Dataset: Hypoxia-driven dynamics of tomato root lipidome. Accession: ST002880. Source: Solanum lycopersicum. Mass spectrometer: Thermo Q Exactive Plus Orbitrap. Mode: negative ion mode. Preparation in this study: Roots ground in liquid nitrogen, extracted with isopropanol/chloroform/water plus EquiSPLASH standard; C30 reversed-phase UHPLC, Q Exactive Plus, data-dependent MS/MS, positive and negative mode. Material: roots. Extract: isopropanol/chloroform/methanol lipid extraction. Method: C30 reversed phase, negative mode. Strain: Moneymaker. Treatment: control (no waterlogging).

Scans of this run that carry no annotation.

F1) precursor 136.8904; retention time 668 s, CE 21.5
93.033 [21.9] 93.044 [9.7] 136.890 [100.0]

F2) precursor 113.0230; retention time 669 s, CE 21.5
68.994 [100.0]

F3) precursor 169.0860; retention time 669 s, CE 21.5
117.994 [7.5] 118.004 [10.0] 125.096 [100.0] 169.086 [28.2]

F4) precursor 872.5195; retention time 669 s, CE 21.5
100.932 [16.9] 115.919 [42.7] 158.974 [100.0]

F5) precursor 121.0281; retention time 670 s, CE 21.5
85.912 [2.9] 97.266 [9.1] 98.414 [3.3] 121.028 [100.0]

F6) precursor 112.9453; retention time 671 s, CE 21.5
68.994 [100.0]

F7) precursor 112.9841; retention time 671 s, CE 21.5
68.994 [100.0] 112.984 [9.4]

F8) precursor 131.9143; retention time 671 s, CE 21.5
97.266 [4.9] 99.924 [10.9] 100.932 [5.7] 115.919 [100.0]

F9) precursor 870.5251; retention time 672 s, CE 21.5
98.938 [16.2] 113.925 [44.2] 156.980 [100.0] 158.975 [2.9]

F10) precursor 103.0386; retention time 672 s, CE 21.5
57.033 [100.0] 59.049 [18.8] 100.924 [30.9] 103.038 [25.3]

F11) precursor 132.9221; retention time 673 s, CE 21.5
100.932 [6.5] 115.919 [100.0] 116.919 [4.7] 132.922 [20.3]

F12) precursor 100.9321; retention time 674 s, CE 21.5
57.033 [0.9] 100.932 [100.0]

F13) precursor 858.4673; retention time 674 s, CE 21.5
100.932 [28.2] 115.919 [65.6] 144.922 [100.0] 311.806 [2.5] 499.016 [3.0] 615.921 [3.8] 620.790 [3.4]

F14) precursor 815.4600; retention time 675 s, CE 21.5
66.034 [3.1] 80.871 [3.6] 100.945 [8.7] 128.084 [3.4] 132.022 [3.3] 322.751 [3.7] 554.666 [3.6] 769.455 [100.0]

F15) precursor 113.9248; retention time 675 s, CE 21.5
68.994 [42.1] 69.998 [38.0] 97.930 [8.7] 113.925 [100.0]

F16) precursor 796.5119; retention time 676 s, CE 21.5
112.984 [4.6] 116.964 [4.2] 118.097 [4.1] 143.086 [3.8] 208.032 [4.7] 277.220 [4.9] 279.233 [100.0] 449.550 [4.0] 528.486 [4.1] 532.382 [4.6] 534.280 [5.4] 712.928 [5.0] 764.491 [7.4] 766.055 [5.0] 796.512 [57.0]

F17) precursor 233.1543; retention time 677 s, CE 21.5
53.944 [1.5] 77.103 [1.5] 83.049 [2.2] 159.893 [1.9] 165.911 [1.5] 233.154 [100.0]

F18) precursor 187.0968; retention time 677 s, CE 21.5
59.013 [4.0] 67.991 [2.7] 99.925 [3.8] 125.096 [49.0] 142.897 [4.5] 143.898 [6.8] 158.892 [10.4] 159.893 [13.0] 187.097 [100.0]

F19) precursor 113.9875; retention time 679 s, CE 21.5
68.994 [100.0] 69.998 [81.9] 97.930 [19.0] 113.988 [21.1]

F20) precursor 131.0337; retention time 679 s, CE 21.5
70.937 [22.5] 70.941 [27.8] 87.043 [32.7] 99.924 [42.0] 113.925 [100.0] 131.034 [11.1]

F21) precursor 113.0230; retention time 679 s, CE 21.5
68.994 [100.0]

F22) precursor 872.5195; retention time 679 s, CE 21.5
100.932 [15.6] 115.919 [41.5] 158.974 [100.0]

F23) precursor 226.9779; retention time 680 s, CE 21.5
68.994 [8.1] 98.013 [3.7] 112.984 [100.0] 115.012 [3.1] 124.860 [3.6] 158.974 [4.8]

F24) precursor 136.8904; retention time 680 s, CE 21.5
91.950 [6.4] 93.033 [18.9] 93.044 [7.3] 136.890 [100.0]

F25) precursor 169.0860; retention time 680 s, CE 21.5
71.049 [8.1] 92.110 [7.3] 125.096 [100.0] 169.086 [42.7]

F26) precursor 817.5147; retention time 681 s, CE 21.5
83.088 [1.4] 152.114 [1.5] 772.814 [1.8] 817.515 [100.0]

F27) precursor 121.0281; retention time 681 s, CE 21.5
51.331 [3.1] 51.501 [3.1] 66.946 [2.8] 69.762 [8.8] 69.766 [33.3] 107.641 [2.8] 121.028 [100.0]

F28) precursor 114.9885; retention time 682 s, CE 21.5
68.994 [30.0] 80.959 [2.6] 97.930 [9.1] 99.924 [100.0] 114.988 [4.9]

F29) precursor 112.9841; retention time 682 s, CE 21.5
68.994 [100.0] 112.984 [10.3]

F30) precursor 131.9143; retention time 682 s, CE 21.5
99.924 [11.3] 100.932 [3.7] 115.919 [100.0]

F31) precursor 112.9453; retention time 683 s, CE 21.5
68.994 [100.0]

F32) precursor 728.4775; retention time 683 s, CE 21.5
88.895 [2.5] 100.932 [14.3] 115.919 [28.3] 158.974 [100.0] 195.938 [2.1] 279.233 [8.1] 439.951 [2.4] 449.416 [2.4] 481.734 [2.3] 682.526 [6.6] 728.486 [10.5]

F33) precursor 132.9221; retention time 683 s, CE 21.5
70.019 [4.7] 100.932 [5.8] 115.919 [100.0] 116.919 [4.6] 132.922 [21.3]

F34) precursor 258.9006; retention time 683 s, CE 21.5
99.924 [3.8] 200.858 [100.0]

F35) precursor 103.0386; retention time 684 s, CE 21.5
57.033 [100.0] 100.924 [57.3] 103.039 [38.9]

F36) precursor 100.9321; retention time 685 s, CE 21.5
97.265 [1.9] 100.932 [100.0]

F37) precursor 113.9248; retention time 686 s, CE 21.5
68.994 [74.7] 69.998 [64.6] 97.930 [10.4] 113.925 [100.0]

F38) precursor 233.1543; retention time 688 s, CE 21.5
54.991 [1.3] 83.048 [1.6] 188.943 [1.7] 233.154 [100.0]

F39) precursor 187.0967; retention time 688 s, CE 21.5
71.061 [11.7] 71.065 [6.0] 87.875 [3.6] 113.925 [6.8] 125.096 [37.4] 142.897 [7.4] 143.898 [8.5] 158.892 [9.7] 159.893 [15.0] 187.097 [100.0]

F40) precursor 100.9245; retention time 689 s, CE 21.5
98.940 [3.5] 100.925 [100.0]

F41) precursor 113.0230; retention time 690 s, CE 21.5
68.994 [100.0]

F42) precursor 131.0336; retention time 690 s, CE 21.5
85.065 [41.1] 87.044 [74.5] 98.938 [28.9] 99.924 [49.6] 113.925 [100.0] 131.033 [40.8]

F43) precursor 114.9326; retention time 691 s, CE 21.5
68.994 [55.1] 90.110 [7.0] 97.930 [8.2] 99.924 [68.8] 114.933 [100.0]

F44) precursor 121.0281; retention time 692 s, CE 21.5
51.399 [5.1] 62.555 [4.8] 70.378 [20.2] 70.382 [21.6] 73.041 [5.1] 95.219 [6.4] 121.028 [100.0]

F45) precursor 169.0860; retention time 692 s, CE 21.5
71.049 [15.2] 113.936 [8.3] 125.060 [9.3] 125.096 [100.0] 169.086 [35.0]

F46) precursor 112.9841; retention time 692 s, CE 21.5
68.994 [100.0] 112.984 [11.9]

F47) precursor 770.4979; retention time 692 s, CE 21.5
53.968 [7.0] 255.233 [33.1] 277.217 [100.0] 285.070 [8.8] 395.945 [8.8] 405.240 [12.8] 683.467 [30.8] 770.490 [80.9]

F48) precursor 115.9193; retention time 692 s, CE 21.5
70.881 [2.7] 99.924 [10.3] 115.919 [100.0]

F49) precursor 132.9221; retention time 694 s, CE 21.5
100.932 [5.0] 115.919 [100.0] 116.919 [5.0] 132.922 [20.4]

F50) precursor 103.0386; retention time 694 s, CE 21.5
57.033 [100.0] 59.049 [20.3] 72.092 [23.7] 78.076 [18.0] 103.039 [48.0]

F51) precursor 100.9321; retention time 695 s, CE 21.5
69.000 [2.5] 100.932 [100.0]

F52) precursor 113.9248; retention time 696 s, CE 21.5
68.994 [100.0] 69.998 [84.4] 97.930 [9.0] 98.898 [7.1] 113.925 [82.8]

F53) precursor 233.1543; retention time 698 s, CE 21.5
59.744 [1.3] 61.588 [1.6] 63.475 [1.7] 66.316 [1.4] 70.622 [10.8] 71.448 [1.7] 86.940 [1.4] 88.489 [1.7] 233.154 [100.0]

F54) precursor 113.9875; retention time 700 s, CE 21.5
68.994 [100.0] 69.998 [64.7] 97.930 [8.5] 113.988 [15.7]

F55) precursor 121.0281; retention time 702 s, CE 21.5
62.956 [6.3] 70.789 [35.4] 70.793 [13.2] 121.028 [100.0]

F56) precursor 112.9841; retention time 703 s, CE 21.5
68.994 [100.0] 112.984 [11.0]

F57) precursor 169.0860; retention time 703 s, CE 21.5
81.048 [7.1] 106.855 [6.9] 125.096 [100.0] 169.086 [26.7]

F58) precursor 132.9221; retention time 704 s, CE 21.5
100.932 [5.4] 115.919 [100.0] 116.919 [3.7] 132.922 [25.8]

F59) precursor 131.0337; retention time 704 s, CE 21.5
51.082 [27.6] 87.043 [100.0] 113.925 [86.0] 131.034 [80.3]

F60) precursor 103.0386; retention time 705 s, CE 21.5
57.033 [100.0] 59.991 [20.0] 72.943 [19.4] 103.039 [35.4]

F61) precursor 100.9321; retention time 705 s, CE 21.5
99.924 [30.2] 100.903 [2.0] 100.925 [27.1] 100.932 [100.0]

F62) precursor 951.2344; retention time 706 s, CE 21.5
74.989 [5.4] 91.021 [78.8] 148.918 [6.0] 149.009 [8.6] 156.130 [4.0] 165.040 [100.0] 193.925 [4.9] 223.028 [56.6] 239.059 [36.9] 278.142 [4.5] 297.047 [14.1] 313.078 [11.2] 366.892 [3.9] 521.314 [4.2] 606.388 [4.2] 732.014 [4.8]

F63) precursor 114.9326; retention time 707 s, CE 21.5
55.435 [6.6] 59.787 [6.3] 60.732 [6.8] 68.994 [21.0] 71.206 [27.5] 71.210 [17.0] 84.522 [6.5] 88.630 [6.1] 90.546 [6.4] 91.699 [8.0] 99.924 [61.4] 103.276 [6.9] 114.933 [100.0]

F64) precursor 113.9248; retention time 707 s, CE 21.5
55.040 [5.6] 68.994 [81.2] 69.998 [72.0] 82.056 [5.9] 97.930 [12.3] 113.925 [100.0]

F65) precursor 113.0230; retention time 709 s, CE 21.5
68.994 [100.0]

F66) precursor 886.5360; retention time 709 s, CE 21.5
100.932 [18.3] 115.919 [41.6] 116.876 [2.1] 139.168 [2.2] 158.974 [100.0] 233.202 [2.0] 271.981 [2.4] 380.661 [2.6] 395.385 [2.4] 717.625 [3.0]

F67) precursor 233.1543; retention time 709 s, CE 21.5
75.940 [1.8] 188.942 [3.5] 195.174 [2.0] 219.113 [3.8] 233.154 [100.0]

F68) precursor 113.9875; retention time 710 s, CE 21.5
68.031 [4.9] 68.994 [100.0] 69.998 [74.0] 87.882 [5.5] 91.997 [5.5] 97.930 [11.4] 113.987 [18.4]

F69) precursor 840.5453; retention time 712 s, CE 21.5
68.994 [9.2] 112.984 [100.0] 655.211 [2.1]

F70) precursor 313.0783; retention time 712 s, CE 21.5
62.956 [7.9] 75.007 [13.0] 91.021 [100.0] 167.999 [7.9]

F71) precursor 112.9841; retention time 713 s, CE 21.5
68.994 [100.0] 112.984 [10.6]

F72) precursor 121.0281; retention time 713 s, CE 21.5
58.585 [3.9] 70.310 [4.0] 70.867 [4.6] 71.199 [9.7] 71.203 [12.2] 79.337 [4.0] 88.729 [3.5] 107.931 [4.1] 121.028 [100.0]

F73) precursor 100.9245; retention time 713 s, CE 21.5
63.298 [4.4] 66.520 [4.1] 71.209 [18.0] 77.367 [4.7] 100.925 [100.0]

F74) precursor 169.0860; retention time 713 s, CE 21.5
55.068 [7.2] 125.096 [100.0] 169.086 [27.5]
